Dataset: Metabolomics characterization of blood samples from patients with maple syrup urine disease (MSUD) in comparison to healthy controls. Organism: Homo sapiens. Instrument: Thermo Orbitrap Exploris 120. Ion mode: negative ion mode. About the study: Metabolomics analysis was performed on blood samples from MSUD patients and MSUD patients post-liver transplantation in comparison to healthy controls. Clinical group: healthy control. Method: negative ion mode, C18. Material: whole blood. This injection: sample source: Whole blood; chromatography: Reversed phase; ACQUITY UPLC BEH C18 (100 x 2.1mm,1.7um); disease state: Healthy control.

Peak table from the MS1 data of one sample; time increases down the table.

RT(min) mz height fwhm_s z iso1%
2.42 512.4040 8.6e4 4 - -
2.42 492.3097 7.5e4 4 - -
2.42 196.0252 7.0e4 3 - -
2.42 449.3273 6.5e4 2 - -
2.42 563.3358 6.0e4 2 - -
2.42 652.3463 6.0e4 3 - -
2.42 564.3307 5.9e4 2 - -
2.43 763.5972 2.7e5 10 - -
2.43 315.2542 2.5e5 3 - -
2.43 729.3833 2.0e5 4 1 46
2.43 121.0156 1.3e5 21 - -
2.43 697.3571 1.2e5 3 - -
2.43 842.4824 1.2e5 11 1 60
2.43 316.2576 1.1e5 1 - -
2.43 405.2840 9.8e4 3 - -
2.43 778.5726 5.7e4 2 - -
2.43 447.3480 3.9e5 8 - -
2.43 279.2431 2.9e5 2 - -
2.43 680.4146 8.8e4 5 - -
2.43 301.2386 8.3e4 3 - -
2.44 327.2907 1.2e5 7 - -
2.44 411.2732 1.1e5 4 - -
2.44 775.5968 1.0e5 17 1 68
2.44 554.3238 9.8e4 2 - -
2.44 439.3430 9.2e4 5 - -
2.44 477.3588 8.9e4 8 - -
2.44 531.3732 7.8e4 2 - -
2.44 579.3498 7.6e4 2 - -
2.44 489.3588 6.8e4 4 - -
2.44 750.5438 6.4e4 2 - -
2.44 694.3929 5.6e4 1 - -
2.44 136.8917 3.2e5 9 - -
2.44 640.3468 3.2e5 3 1 42
2.44 359.2803 2.7e5 4 - -
2.44 390.2682 1.6e5 2 - -
2.44 66.5914 1.4e5 3 - -
2.44 532.3039 1.3e5 4 - -
2.44 115.0208 1.1e5 19 - -
2.44 510.3439 1.0e5 7 - -
2.44 805.4396 8.8e4 2 - -
2.44 636.3884 8.1e4 2 - -
2.44 860.4930 7.8e4 3 - -
2.44 772.5129 7.2e4 6 - -
2.44 414.2943 7.1e4 2 - -
2.44 223.0200 5.4e4 3 - -
2.45 295.2643 6.6e5 3 1 20
2.45 655.3660 2.8e5 4 - -
2.45 457.3173 1.1e5 3 - -
2.45 161.0627 7.9e4 13 - -
2.45 576.3306 7.9e4 6 - -
2.45 777.5524 7.8e4 3 - -
2.45 156.9447 7.5e4 2 - -
2.45 609.4740 7.5e4 2 - -
2.45 538.3517 6.5e5 3 1 33
2.45 592.3619 9.0e4 6 - -
2.45 301.2174 9.0e4 4 - -
2.45 668.4564 6.2e4 5 - -
2.46 707.5945 2.3e5 13 1 50
2.46 721.4816 1.9e5 10 - -
2.46 173.9548 8.7e4 3 - -
2.46 740.5148 7.9e4 4 - -
2.46 571.4369 7.6e4 4 - -
2.46 726.4562 7.6e4 2 - -
2.46 786.4685 7.0e4 3 - -
2.46 564.3671 6.8e4 1 - -
2.46 622.3360 4.6e5 4 1 36
2.46 640.2405 3.1e5 3 1 54
2.46 725.3886 2.9e5 3 1 30
2.46 508.2819 2.3e5 3 1 25
2.46 519.4056 2.1e5 11 - -
2.46 826.5604 1.8e5 10 - -
2.46 550.3151 1.5e5 5 - -
2.46 435.3481 1.3e5 9 - -
2.46 397.3323 1.3e5 7 - -
2.46 556.3854 1.3e5 7 - -
2.46 608.3207 1.2e5 4 - -
2.46 508.3496 1.2e5 15 - -
2.46 654.4589 1.2e5 6 - -
2.46 518.3935 7.5e4 4 - -
2.46 694.4301 7.5e4 4 - -
2.46 546.2816 4.8e5 4 1 27
2.46 493.3900 3.0e5 9 1 36
2.46 538.3153 2.3e5 4 1 51
2.46 740.4722 1.4e5 4 - -
2.46 536.2086 1.3e5 4 - -
2.46 624.2247 1.3e5 2 - -
2.46 474.3672 1.2e5 5 - -
2.46 536.3593 8.0e4 5 - -
2.46 582.4012 8.0e4 4 - -
2.46 121.0297 7.5e4 8 - -
2.46 203.9460 6.9e4 7 - -
2.46 115.0764 5.6e4 4 - -
2.47 606.3782 1.9e5 6 - -
2.47 706.3938 8.7e4 4 - -
2.47 668.3780 7.6e4 3 - -
2.47 822.6140 6.9e4 5 - -
2.47 355.2854 6.7e4 3 - -
2.47 656.3690 6.3e4 2 - -
2.47 830.4822 6.0e4 2 - -
2.47 816.4670 9.5e4 8 - -
2.48 745.5502 3.3e5 6 1 52
2.48 473.3638 2.8e5 6 - -
2.48 508.3046 1.8e5 5 - -
2.48 479.2840 1.7e5 3 - -
2.48 423.3479 1.5e5 9 - -
2.48 516.3096 1.2e5 4 - -
2.48 717.5187 1.0e5 3 - -
2.48 603.4310 9.1e4 9 - -
2.48 594.3417 9.1e4 3 - -
2.48 530.3253 8.1e4 3 - -
2.48 441.3950 6.4e4 2 - -
2.48 165.0394 6.3e4 2 - -
2.48 85.1715 6.1e4 5 - -
2.48 915.5066 6.0e4 2 - -
2.48 664.4194 5.7e4 3 - -
2.48 741.4754 5.4e4 3 - -
2.48 395.2663 5.4e4 2 - -
2.48 719.5347 3.4e5 6 - -
2.48 682.3938 2.1e5 5 1 39
2.48 859.5351 1.7e5 6 - -
2.48 518.2866 1.1e5 4 - -
2.48 534.3199 9.5e4 3 - -
2.48 709.6103 7.6e4 6 - -
2.48 273.9787 7.1e4 4 - -
2.48 413.2677 6.7e4 2 - -
2.48 597.5297 6.6e4 4 - -
2.48 639.3572 6.5e4 4 - -
2.48 129.0557 5.9e4 4 - -
2.48 369.3123 5.5e4 2 - -
2.48 409.3325 5.5e4 2 - -
2.49 568.3622 6.7e5 4 - -
2.49 461.3639 9.9e4 9 - -
2.49 135.8948 9.2e4 7 - -
2.49 81.5060 6.1e4 4 - -
2.49 602.4277 2.1e5 8 - -
2.49 511.3041 1.3e5 5 - -
2.49 543.2205 1.1e5 4 - -
2.49 594.3780 8.3e4 4 - -
2.49 109.0156 5.8e4 3 - -
2.50 506.2906 2.8e5 4 1 36
2.50 466.2940 2.7e5 3 1 24
2.50 720.5380 1.7e5 8 - -
2.50 562.3517 1.6e5 4 - -
2.50 914.5035 1.3e5 9 - -
2.50 293.2487 8.5e4 3 - -
2.50 758.4611 6.6e4 4 - -
2.50 145.0268 6.4e4 2 - -
2.50 342.2471 3.4e5 3 1 21
2.50 491.3379 2.2e5 3 1 33
2.50 545.4215 8.4e4 6 - -
2.50 443.2949 3.0e5 5 1 27
2.50 844.4979 2.2e5 12 - -
2.50 708.4459 1.4e5 3 1 45
2.50 521.3850 8.7e4 7 - -
2.50 173.1183 6.3e4 2 - -
2.51 437.2674 3.4e5 4 - -
2.51 526.3515 2.2e5 4 1 35
2.51 704.6200 2.0e5 17 - -
2.51 358.2962 1.9e5 2 - -
2.51 665.3553 1.4e5 5 - -
2.51 698.2870 1.1e5 3 - -
2.51 767.2425 8.4e4 2 - -
2.51 690.6041 7.3e4 8 - -
2.51 917.5227 6.4e4 6 - -
2.51 896.4920 6.2e4 4 - -
2.51 764.5201 5.9e4 1 - -
2.51 567.4632 2.1e5 7 - -
2.51 636.4479 9.2e4 4 - -
2.51 368.2629 8.8e4 2 - -
2.51 367.3219 7.5e4 2 - -
2.51 369.3010 7.0e4 4 - -
2.52 566.3828 5.4e5 3 1 30
2.52 387.2770 1.9e5 2 - -
2.52 576.4717 6.9e4 2 - -
2.52 818.4823 1.8e5 8 - -
2.52 384.3120 1.4e5 2 - -
2.52 494.3127 1.0e5 5 - -
2.52 165.0408 8.9e4 2 - -
2.52 648.3517 6.0e4 2 - -
2.52 832.4982 5.5e4 3 - -
2.53 431.3167 2.9e5 3 - -
2.53 578.3465 1.8e5 5 - -
2.53 851.5640 1.7e5 8 - -
2.53 313.0786 1.7e5 2 - -
2.53 407.3169 1.4e5 3 - -
2.53 357.2799 1.3e5 3 - -
2.53 221.0819 1.1e5 2 - -
2.53 630.4589 9.1e4 2 - -
2.53 369.3374 9.1e4 2 - -
2.53 918.5342 8.9e4 4 - -
2.53 285.2711 7.8e4 7 - -
2.53 407.3009 6.0e4 5 - -
2.53 814.5603 6.1e5 14 - -
2.53 449.2691 1.9e5 5 - -
2.53 501.3949 1.6e5 3 - -
2.53 439.3795 1.5e5 4 - -
2.53 552.3673 1.5e5 4 - -
2.53 411.3480 1.4e5 7 - -
2.53 847.5162 1.2e5 5 - -
2.53 235.9790 1.2e5 2 - -
2.53 676.3829 9.5e4 3 - -
2.54 360.2610 6.5e5 6 1 17
2.54 587.5075 5.6e5 5 1 60
2.54 601.5233 4.3e5 5 - -
2.54 432.1927 3.8e5 3 - -
2.54 678.3991 3.8e5 3 1 44
2.54 826.4876 3.3e5 14 1 65
2.54 160.0377 3.0e5 144 - -
2.54 438.2706 2.4e5 6 - -
2.54 401.2902 2.0e5 6 - -
2.54 137.0356 1.7e5 3 - -
2.54 539.5056 1.5e5 1 - -
2.54 595.4837 1.4e5 3 - -
2.54 591.3861 1.4e5 1 - -
2.54 745.5027 1.2e5 2 - -
2.54 200.8589 1.1e5 2 - -
2.54 323.2205 5.6e5 3 - -
2.54 464.3149 4.8e5 4 1 33
2.54 656.4747 4.7e5 5 1 58
2.54 695.4658 4.6e5 9 1 52
2.54 533.4552 4.3e5 2 1 44
2.54 431.1949 3.3e5 5 - -
2.54 800.4720 3.1e5 8 1 56
2.54 375.2738 2.8e5 2 - -
2.54 888.4881 2.3e5 3 - -
2.54 627.4138 2.2e5 2 1 64
2.54 590.3829 2.2e5 5 - -
2.54 804.4999 2.1e5 5 - -
2.54 693.4036 2.0e5 3 - -
2.54 473.2829 1.8e5 3 - -
2.54 437.3634 1.6e5 2 - -
2.54 872.5297 1.6e5 8 - -
2.54 909.5495 1.4e5 5 - -
2.54 432.3202 1.4e5 2 - -
2.54 740.5152 1.2e5 4 - -
2.54 852.5031 1.2e5 5 - -
2.54 119.0343 1.2e5 26 - -
2.54 168.9894 1.2e5 2 - -
2.54 692.4509 1.1e5 2 - -
2.54 65.9423 9.6e4 4 - -
2.55 353.2099 5.7e5 4 - -
2.55 355.1582 5.3e5 3 - -
2.55 492.3096 4.6e5 3 - -
2.55 559.4711 4.2e5 3 - -
2.55 256.2439 3.5e5 2 - -
2.55 898.5086 3.0e5 7 - -
2.55 403.2642 2.6e5 7 - -
2.55 486.3800 2.4e5 4 - -
2.55 701.5942 2.3e5 5 1 42
2.55 161.9136 1.6e5 3 - -
2.55 819.4857 1.5e5 2 - -
2.55 433.1900 1.4e5 2 - -
2.55 659.5472 1.3e5 5 - -
2.55 814.4882 1.2e5 3 - -
2.55 862.5443 1.1e5 2 - -
2.55 785.5163 8.7e4 5 - -
2.55 127.0013 6.5e5 33 - -
2.55 890.5032 4.8e5 4 1 56
2.55 871.6910 4.6e5 29 - -
2.55 900.5241 4.2e5 6 1 72
2.55 949.5289 3.3e5 4 - -
2.55 735.5567 2.9e5 7 - -
2.55 602.5265 1.8e5 4 - -
2.55 743.4508 1.4e5 8 - -
2.55 66.9420 1.1e5 3 - -
2.55 845.5017 1.0e5 9 - -
2.55 70.3124 6.7e5 3 - -
2.55 425.3636 5.3e5 5 - -
2.55 573.4525 5.3e5 7 1 37
2.55 315.2542 5.0e5 3 - -
2.55 379.2255 2.9e5 3 - -
2.55 482.2546 2.8e5 2 - -
2.55 349.2360 2.2e5 4 - -
2.55 580.3257 2.1e5 3 - -
2.55 248.0802 1.9e5 4 - -
2.55 690.3986 1.8e5 4 - -
2.55 905.5581 1.7e5 5 1 53
2.55 612.5289 1.6e5 4 - -
2.55 916.5185 1.6e5 5 - -
2.55 132.9425 1.4e5 9 - -
2.55 736.5265 1.4e5 6 - -
2.55 342.2709 1.3e5 7 - -
2.55 637.5411 1.1e5 2 - -
2.55 636.4484 1.1e5 5 - -
2.56 327.2542 5.9e5 4 1 26
2.56 381.1739 3.5e5 2 - -
2.56 585.5101 2.9e5 3 - -
2.56 866.5840 2.9e5 8 - -
2.56 316.2541 2.7e5 5 - -
2.56 70.3118 2.0e5 2 - -
2.56 449.3124 1.8e5 21 - -
2.56 70.5632 1.6e5 3 - -
2.56 203.0866 1.5e5 4 - -
2.56 614.5266 1.3e5 3 - -
2.56 493.3131 1.2e5 3 - -
2.56 805.5057 1.1e5 3 - -
2.56 803.4910 6.8e5 4 - -
2.56 389.2908 6.0e5 6 - -
2.56 506.3253 5.0e5 4 1 34
2.56 784.4771 4.3e5 12 - -
2.56 156.9909 4.1e5 35 - -
2.56 872.4927 4.0e5 9 1 53
2.56 491.3744 2.8e5 3 - -
2.56 596.3342 2.2e5 3 - -
2.56 544.3411 1.9e5 4 - -
2.56 173.1183 1.2e5 2 - -
2.56 866.5124 1.1e5 6 - -
2.56 520.3511 9.2e4 2 - -
2.57 450.2991 5.5e5 4 1 30
2.57 815.5640 3.6e5 11 - -
2.57 768.5454 3.6e5 9 - -
2.57 611.5256 2.9e5 4 - -
2.57 522.3206 2.7e5 4 - -
2.57 426.3673 2.2e5 5 - -
2.57 872.6943 2.2e5 23 - -
2.57 214.0187 1.8e5 6 - -
2.57 899.5119 1.8e5 6 - -
2.57 728.5599 1.5e5 4 - -
2.57 774.5269 1.4e5 6 - -
2.57 615.4594 1.1e5 3 - -
2.57 810.4931 5.5e5 6 1 37
2.57 343.2662 4.7e5 5 1 24
2.57 282.2624 2.2e5 2 - -
2.57 464.3310 1.7e5 14 - -
2.57 692.4139 1.7e5 3 - -
2.57 255.3104 1.6e5 4 - -
2.57 242.1761 1.4e5 16 - -
2.57 488.3594 1.3e5 4 - -
2.57 896.4915 9.9e4 6 - -
2.58 904.5550 3.0e5 5 - -
2.58 613.5230 2.8e5 3 - -
2.58 950.5327 2.2e5 4 - -
2.58 545.4210 2.0e5 1 - -
2.58 121.0156 1.3e5 15 - -
2.58 705.6237 1.0e5 4 - -
2.58 763.5968 1.0e5 6 - -
2.58 614.3829 1.0e5 3 - -
2.58 775.5485 9.9e4 2 - -
2.58 618.3777 9.0e4 5 - -
2.58 433.3324 8.6e4 2 - -
2.58 585.3523 4.1e5 3 - -
2.58 166.9937 3.5e5 105 - -
2.58 341.2697 3.5e5 6 - -
2.58 850.5606 3.3e5 8 - -
2.58 449.3637 3.3e5 9 - -
2.58 857.5004 2.8e5 14 - -
2.58 778.5968 2.8e5 2 1 55
2.58 627.5387 2.3e5 4 - -
2.58 804.6123 1.7e5 2 - -
2.58 255.2603 1.7e5 3 - -
2.58 548.3358 1.4e5 3 - -
2.58 716.5703 1.1e5 3 - -
2.58 808.4770 1.0e5 4 - -
2.58 745.4664 9.4e4 2 - -
2.59 508.3405 3.0e5 2 - -
2.59 785.4805 2.1e5 7 - -
2.59 669.3623 1.9e5 3 - -
2.59 510.3202 1.6e5 3 - -
2.59 558.3333 1.1e5 2 - -
2.59 632.3935 9.8e4 5 - -
2.59 537.4159 7.5e4 2 - -
2.59 65.9423 6.6e4 1 - -
2.59 351.2906 6.5e4 2 - -
2.59 608.3935 2.3e5 4 - -
2.59 221.0819 1.3e5 4 - -
2.59 248.0800 1.1e5 7 - -
2.59 610.3726 1.7e5 2 - -
2.59 873.6975 7.6e4 2 - -
2.60 105.0172 8.2e5 2 - -
2.60 281.2404 6.3e5 2 - -
2.60 854.5188 2.8e5 7 1 48
2.60 664.3811 2.0e5 3 1 48
2.60 848.5659 1.7e5 3 - -
2.60 562.3126 1.6e5 2 - -
2.60 118.0159 1.4e5 3 - -
2.60 857.5375 1.4e5 7 - -
2.60 654.3083 1.3e5 2 - -
2.60 560.3355 1.2e5 4 - -
2.60 161.0217 1.1e5 24 - -
2.60 400.2904 9.2e4 2 - -
2.60 221.9580 9.1e4 13 - -
2.60 356.2630 2.4e5 3 - -
2.60 713.4959 1.5e5 8 - -
2.60 774.5451 1.4e5 3 - -
2.60 353.3062 1.3e5 4 - -
2.60 475.3794 1.1e5 7 - -
2.61 888.5604 3.1e5 9 1 63
2.61 588.3672 1.6e5 7 - -
2.61 847.5538 1.2e5 5 - -
2.61 121.0296 9.8e4 10 - -
2.61 407.3098 9.6e4 10 - -
2.61 774.4930 8.9e4 8 - -
2.61 594.3415 7.0e5 3 1 28
2.61 856.5341 3.1e5 6 - -
2.61 112.0152 1.1e5 7 - -
2.61 737.4957 7.3e4 2 - -
2.61 103.0245 7.1e4 7 - -
2.62 813.5121 5.4e5 15 - -
2.62 501.3951 1.4e5 7 - -
2.62 84.7236 1.2e5 8 - -
